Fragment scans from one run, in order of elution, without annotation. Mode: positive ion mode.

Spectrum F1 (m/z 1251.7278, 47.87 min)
388.1167 = 0.009 | 389.1208 = 0.005 | 884.5954 = 0.031 | 885.5983 = 0.097 | 886.6008 = 0.101
1046.6506 = 0.006 | 1047.6500 = 0.037 | 1048.6512 = 0.047 | 1251.7288 = 1.000

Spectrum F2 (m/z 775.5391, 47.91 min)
184.0089 = 1.000 | 185.1126 = 0.195 | 239.0229 = 0.072 | 339.3336 = 0.079 | 442.2588 = 0.129
446.5021 = 0.031 | 447.4015 = 0.099 | 459.3260 = 0.101 | 466.3107 = 0.064 | 469.3243 = 0.071
511.3345 = 0.252 | 590.5150 = 0.033 | 621.6206 = 0.084 | 643.5436 = 0.084 | 677.6517 = 0.130
716.4753 = 0.328 | 733.2629 = 0.041 | 739.5900 = 0.126 | 743.3474 = 0.058 | 757.5082 = 0.456
760.6948 = 0.111

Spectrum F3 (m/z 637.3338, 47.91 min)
184.0708 = 0.142 | 185.0744 = 0.022 | 255.0739 = 0.020 | 281.1266 = 0.046 | 311.1365 = 0.102
337.1882 = 0.057 | 353.1825 = 0.016 | 367.1986 = 0.145 | 375.1073 = 0.086 | 385.2096 = 0.040
393.0811 = 0.031 | 431.1689 = 0.485 | 525.1717 = 0.079 | 581.2338 = 0.200 | 637.3332 = 1.000

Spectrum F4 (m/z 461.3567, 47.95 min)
123.0029 = 0.050 | 149.0274 = 0.105 | 167.1658 = 0.143 | 227.1123 = 0.039 | 239.1754 = 0.068
285.1754 = 0.041 | 287.0008 = 0.033 | 289.1565 = 0.838 | 291.2929 = 0.063 | 303.1074 = 0.234
307.2551 = 0.771 | 311.2135 = 0.074 | 321.2642 = 1.000 | 329.1132 = 0.057 | 339.4065 = 0.099
350.3031 = 0.049 | 362.3873 = 0.050 | 370.8863 = 0.058 | 375.3567 = 0.073 | 390.9287 = 0.077
399.3414 = 0.089 | 401.4054 = 0.083 | 404.1619 = 0.055 | 413.3375 = 0.080 | 416.4943 = 0.063
419.2911 = 0.034 | 425.4138 = 0.040 | 426.4749 = 0.061 | 429.6829 = 0.062 | 433.3795 = 0.062
440.3125 = 0.042 | 443.3069 = 0.526 | 444.1222 = 0.143 | 446.2532 = 0.035 | 452.4168 = 0.059
453.1390 = 0.311

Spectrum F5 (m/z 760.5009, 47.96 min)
184.0021 = 0.256 | 575.5412 = 1.000 | 619.5617 = 0.212 | 742.6758 = 0.037

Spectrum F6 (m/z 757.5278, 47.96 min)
95.0843 = 0.037 | 155.0084 = 0.165 | 184.0706 = 1.000 | 185.0742 = 0.194 | 186.0748 = 0.075
195.0005 = 0.057 | 247.2386 = 0.036 | 265.2485 = 0.059 | 339.2845 = 0.332

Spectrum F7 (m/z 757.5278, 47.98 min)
184.0851 = 0.130 | 265.2715 = 0.035 | 339.3095 = 1.000 | 419.3114 = 0.047 | 471.5128 = 0.036
519.3472 = 0.030 | 603.6008 = 0.057 | 607.6211 = 0.080 | 608.5371 = 0.039 | 683.6730 = 0.131
697.5039 = 0.073 | 716.4727 = 0.036 | 739.6223 = 0.609 | 740.5172 = 0.071 | 742.4747 = 0.031

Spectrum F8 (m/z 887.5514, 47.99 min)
184.0706 = 1.000 | 185.0744 = 0.120 | 289.2506 = 0.036 | 345.2713 = 0.072 | 571.4959 = 0.035
627.5261 = 0.248

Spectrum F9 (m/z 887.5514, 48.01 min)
625.6286 = 0.031 | 627.5383 = 1.000 | 869.6536 = 0.135

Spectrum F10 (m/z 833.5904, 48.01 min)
184.0705 = 1.000 | 185.0742 = 0.124 | 207.9950 = 0.073 | 283.0151 = 0.112

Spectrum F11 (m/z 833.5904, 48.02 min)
184.0341 = 0.400 | 185.0820 = 0.388 | 230.0924 = 0.178 | 261.8930 = 0.122 | 283.0409 = 0.547
355.0339 = 0.275 | 475.5796 = 0.257 | 476.3534 = 0.342 | 477.4581 = 0.259 | 495.3806 = 0.240
518.1229 = 0.124 | 519.8847 = 0.119 | 521.4198 = 0.212 | 551.4513 = 0.245 | 576.4870 = 0.153
581.7408 = 0.211 | 591.4607 = 0.119 | 615.4589 = 0.211 | 633.6177 = 0.174 | 643.3718 = 0.225
648.7306 = 0.558 | 666.3129 = 0.135 | 671.5532 = 0.193 | 678.5597 = 0.157 | 689.6257 = 0.249
732.6389 = 0.216 | 735.6329 = 0.226 | 745.7577 = 0.198 | 746.5906 = 0.593 | 760.4917 = 0.189
774.7997 = 0.286 | 775.4160 = 0.284 | 777.2216 = 0.297 | 815.2961 = 1.000 | 816.1045 = 0.534
817.6141 = 0.222

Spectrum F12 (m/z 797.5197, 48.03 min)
120.9646 = 0.322 | 184.0707 = 0.185 | 195.0001 = 0.055 | 339.2848 = 1.000 | 361.2664 = 0.130
459.2421 = 0.695

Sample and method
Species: Homo sapiens
Acquired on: LTQ Orbitrap Velos
Study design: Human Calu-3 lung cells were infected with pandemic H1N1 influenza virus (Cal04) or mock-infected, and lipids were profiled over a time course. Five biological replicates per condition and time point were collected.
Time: 48 h
Method: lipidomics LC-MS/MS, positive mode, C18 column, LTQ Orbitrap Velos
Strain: Calu-3
Treatment: mock infection
Extract: MPLEx chloroform/methanol, organic phase (lipids)
Material: cultured lung cells, lipid extract
Project: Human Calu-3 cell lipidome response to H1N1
